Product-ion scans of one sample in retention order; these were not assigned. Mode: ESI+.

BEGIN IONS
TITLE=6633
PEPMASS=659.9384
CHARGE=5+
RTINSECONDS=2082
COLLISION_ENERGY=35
617.2812 28
645.8563 14
649.6167 34
698.0720 19
705.5757 58
746.0911 37
750.5510 44
755.1465 100
759.6278 63
1861.4086 18
1938.0090 19
1963.4968 43
1996.9208 16
1997.8636 21
END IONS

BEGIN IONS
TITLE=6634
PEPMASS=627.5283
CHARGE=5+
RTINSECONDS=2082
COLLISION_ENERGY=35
705.5286 38
710.0439 31
714.5168 85
718.9747 100
1925.5753 28
1939.1034 14
1944.2950 37
1952.5048 14
1956.5294 31
1958.8826 22
1964.1716 48
1989.9579 15
1991.5377 21
1993.6569 28
END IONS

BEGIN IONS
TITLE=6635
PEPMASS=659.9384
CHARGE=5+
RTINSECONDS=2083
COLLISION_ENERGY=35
617.1050 21
645.7792 26
649.3394 27
697.9676 32
705.4759 53
745.8875 26
750.3992 56
754.9008 100
759.4935 72
1903.5316 24
1914.0911 75
1934.1204 41
1964.1091 26
1986.1862 33
END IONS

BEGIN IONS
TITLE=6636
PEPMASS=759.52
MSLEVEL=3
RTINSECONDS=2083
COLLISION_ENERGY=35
681.7147 8
696.1699 11
698.0124 43
701.0084 17
705.4843 100
710.2908 7
719.0320 7
721.1755 7
725.1337 8
732.3464 7
736.8978 8
738.7062 7
741.5152 24
745.9948 27
END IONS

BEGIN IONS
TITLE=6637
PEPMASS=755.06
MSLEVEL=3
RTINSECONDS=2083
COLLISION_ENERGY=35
664.5306 13
673.9239 5
697.9667 53
705.6204 100
715.3696 13
717.2885 22
719.2728 8
722.6293 12
729.2404 7
734.5656 11
738.9026 19
741.4534 40
743.3383 18
745.7272 9
END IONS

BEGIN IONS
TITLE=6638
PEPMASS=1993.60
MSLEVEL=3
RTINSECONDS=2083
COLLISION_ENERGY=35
1906.9204 35
1930.9187 66
1941.7654 50
1962.1624 26
1969.9524 100
1972.4763 66
1975.2947 26
1976.8848 28
1980.2810 34
1981.0986 82
1984.2725 47
1985.0701 45
1987.2449 29
1991.1450 32
END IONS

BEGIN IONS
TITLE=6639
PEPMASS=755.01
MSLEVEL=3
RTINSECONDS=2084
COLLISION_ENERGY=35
678.1396 7
698.0944 13
700.9073 9
705.5571 100
709.0109 7
712.6494 7
714.4660 10
725.0981 18
732.6171 8
733.9762 12
737.1413 21
738.4835 8
741.5500 74
743.1097 8
END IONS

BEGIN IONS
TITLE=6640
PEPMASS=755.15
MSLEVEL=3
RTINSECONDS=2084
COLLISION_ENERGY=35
678.2749 17
698.3723 50
700.9809 27
705.3301 81
706.0080 72
708.6133 28
709.9086 21
710.5838 13
720.6486 16
725.5282 27
731.2946 27
735.3050 16
736.9579 21
741.7707 100
END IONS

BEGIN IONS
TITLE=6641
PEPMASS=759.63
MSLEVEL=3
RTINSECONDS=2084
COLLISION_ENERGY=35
673.3377 5
681.3867 6
694.2961 8
698.2211 55
701.0467 12
702.3113 7
705.7155 100
714.4697 14
715.5795 10
725.1184 7
735.9114 5
738.3060 5
741.8007 25
746.0672 29
END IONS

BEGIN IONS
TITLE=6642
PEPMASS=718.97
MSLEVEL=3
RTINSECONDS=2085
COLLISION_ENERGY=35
678.4525 8
684.6294 5
698.0164 24
700.8301 15
702.7474 6
705.5148 100
END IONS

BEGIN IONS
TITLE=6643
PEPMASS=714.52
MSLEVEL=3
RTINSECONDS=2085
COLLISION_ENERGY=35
631.1878 3
661.8211 5
676.7386 13
678.5221 26
693.3818 8
696.6129 14
697.9086 100
701.1125 35
702.8768 55
705.3634 77
END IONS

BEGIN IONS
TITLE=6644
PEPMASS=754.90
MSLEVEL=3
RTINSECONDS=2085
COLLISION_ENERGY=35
684.6655 15
697.5862 19
698.2065 16
701.4615 9
705.3325 100
706.1159 10
708.8280 9
710.0135 9
718.6644 7
729.5540 6
732.2393 11
736.8961 37
738.6747 17
741.5161 57
END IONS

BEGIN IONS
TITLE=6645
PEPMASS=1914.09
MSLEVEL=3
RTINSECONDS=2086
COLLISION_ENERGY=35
1659.7444 13
1714.7957 12
1812.0996 100
1828.3027 10
1852.0427 28
1863.4697 8
1883.2810 8
1884.1379 61
1886.3972 8
1894.1099 36
1904.4500 24
1907.8840 20
1908.5986 7
1909.4656 9
END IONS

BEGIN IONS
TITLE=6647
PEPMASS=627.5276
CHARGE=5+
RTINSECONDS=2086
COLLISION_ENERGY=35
263.1412 8
616.9832 17
681.6534 10
697.9374 15
705.5245 41
710.0277 29
714.4955 100
719.0407 91
1871.8485 20
1898.2572 27
1939.1959 32
1949.0966 15
1986.2614 9
1993.9734 18
END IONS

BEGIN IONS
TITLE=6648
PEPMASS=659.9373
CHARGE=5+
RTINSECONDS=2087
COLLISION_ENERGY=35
616.9916 27
645.9908 26
649.6030 41
698.2398 19
705.4999 49
745.9590 28
750.7599 50
755.0532 100
759.5610 73
1967.2024 66
1984.1332 21
1990.3436 24
1995.4008 36
1996.5865 30
END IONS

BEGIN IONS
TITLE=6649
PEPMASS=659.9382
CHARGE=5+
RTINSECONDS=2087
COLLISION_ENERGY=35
617.0623 34
645.9881 47
649.4158 48
705.5085 80
746.0134 39
750.5775 71
754.9052 100
759.4390 78
1957.5916 66
1969.4241 42
1972.2799 71
1978.2601 34
1980.7704 38
1993.0831 73
END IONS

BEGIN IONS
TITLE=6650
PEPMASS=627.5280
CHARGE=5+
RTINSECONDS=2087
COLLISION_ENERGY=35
263.1761 10
611.1299 10
617.0743 23
698.0932 11
705.5279 45
710.0663 31
714.5155 100
719.0688 98
1946.3297 9
1947.2532 15
1982.3114 37
1983.8704 15
1992.6292 9
1997.4294 14
END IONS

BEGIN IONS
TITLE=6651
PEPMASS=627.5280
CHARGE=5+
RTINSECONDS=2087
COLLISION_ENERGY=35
263.1278 10
594.8775 10
611.1498 11
617.1126 29
682.2120 9
698.1307 16
705.6434 51
710.0574 46
714.5705 100
719.0728 91
1962.6510 9
1965.0719 11
1983.1307 14
1985.4364 22
END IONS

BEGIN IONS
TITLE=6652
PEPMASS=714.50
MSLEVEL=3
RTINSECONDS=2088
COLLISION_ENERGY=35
648.3792 6
664.7933 4
666.3868 4
675.5945 5
676.4758 5
678.3186 24
684.5327 15
685.4297 6
691.2747 8
693.6257 10
698.1325 100
701.0404 53
702.6913 8
705.4940 86
END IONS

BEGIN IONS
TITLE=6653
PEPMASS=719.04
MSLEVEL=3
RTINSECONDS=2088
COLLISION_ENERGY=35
596.5413 3
673.8140 6
678.6446 7
681.1321 6
681.9207 4
690.7747 5
693.7502 4
698.0947 30
700.8047 9
705.4542 100
708.0993 5
709.6605 4
END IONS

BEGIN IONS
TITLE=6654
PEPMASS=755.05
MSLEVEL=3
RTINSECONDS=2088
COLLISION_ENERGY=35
672.8706 8
678.5803 39
698.0251 71
700.9647 23
705.3948 100
706.0644 17
714.0803 9
717.5769 14
725.2401 14
729.9355 23
732.8281 12
733.8669 21
737.0286 65
741.6106 45
END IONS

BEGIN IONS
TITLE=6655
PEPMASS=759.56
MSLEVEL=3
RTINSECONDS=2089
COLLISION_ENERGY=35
446.6295 3
678.5261 16
697.9230 48
705.5630 100
706.1892 5
714.7271 15
719.1535 4
725.0882 20
738.4091 26
743.3749 8
746.4992 38
END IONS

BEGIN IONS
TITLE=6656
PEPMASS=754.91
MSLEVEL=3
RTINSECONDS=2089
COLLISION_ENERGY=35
686.9460 14
690.3614 17
693.5770 27
698.0696 86
705.5289 100
714.2625 26
728.2745 16
729.3827 20
732.4405 64
733.9132 15
737.1899 21
738.2991 22
741.3873 80
742.1506 14
END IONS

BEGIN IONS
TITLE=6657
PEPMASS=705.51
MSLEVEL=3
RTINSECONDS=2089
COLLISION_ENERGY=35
481.3831 3
533.3413 3
589.1491 8
620.8078 9
666.4597 39
668.1953 20
670.0266 33
674.0122 12
686.4059 7
689.8305 3
692.5641 28
693.8973 100
END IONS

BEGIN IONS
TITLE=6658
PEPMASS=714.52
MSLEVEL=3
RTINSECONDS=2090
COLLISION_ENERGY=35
546.4682 7
621.1792 6
633.1542 7
675.1536 5
678.4196 17
682.2200 6
684.7322 24
686.1979 9
688.0704 11
697.9858 68
698.8631 24
701.1575 51
702.3808 30
705.4802 100
END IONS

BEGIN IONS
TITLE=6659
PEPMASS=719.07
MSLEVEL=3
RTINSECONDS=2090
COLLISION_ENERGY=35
678.5861 13
681.4099 3
684.8902 5
694.9788 6
697.9899 35
698.9188 4
701.0469 5
705.4935 100
END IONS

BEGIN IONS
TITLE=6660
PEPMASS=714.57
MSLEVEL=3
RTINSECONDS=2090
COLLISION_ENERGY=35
655.7891 7
678.7203 10
684.3565 12
692.2186 11
693.0974 9
695.2435 9
696.7993 10
698.0300 100
698.9992 11
701.2654 84
702.3879 15
703.0156 20
705.4554 95
706.2601 12
END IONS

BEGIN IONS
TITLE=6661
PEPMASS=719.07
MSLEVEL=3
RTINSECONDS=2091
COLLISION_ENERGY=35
678.3664 7
681.5020 3
694.8093 3
698.0764 44
700.8411 17
702.4689 6
705.4813 100
END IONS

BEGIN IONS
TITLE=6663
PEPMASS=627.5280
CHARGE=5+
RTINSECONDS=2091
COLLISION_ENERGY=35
611.0706 19
617.0257 30
698.0732 20
705.5138 55
710.0058 58
714.4708 66
719.0549 100
1953.2245 18
1959.0240 43
1976.7079 41
1982.0648 34
1985.7317 23
1988.9353 25
1998.1199 26
END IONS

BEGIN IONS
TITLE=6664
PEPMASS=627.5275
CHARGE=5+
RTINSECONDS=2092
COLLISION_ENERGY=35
263.1695 9
594.8087 10
611.0140 7
617.2031 30
678.7550 9
698.1445 15
705.5212 54
710.0731 38
714.6057 100
719.0698 69
1943.9559 30
1980.6178 17
1988.3202 8
1999.3324 11
END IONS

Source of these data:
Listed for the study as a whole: food metagenome, blank sample
Acquired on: LTQ-FT (Thermo Fisher Scientific)
This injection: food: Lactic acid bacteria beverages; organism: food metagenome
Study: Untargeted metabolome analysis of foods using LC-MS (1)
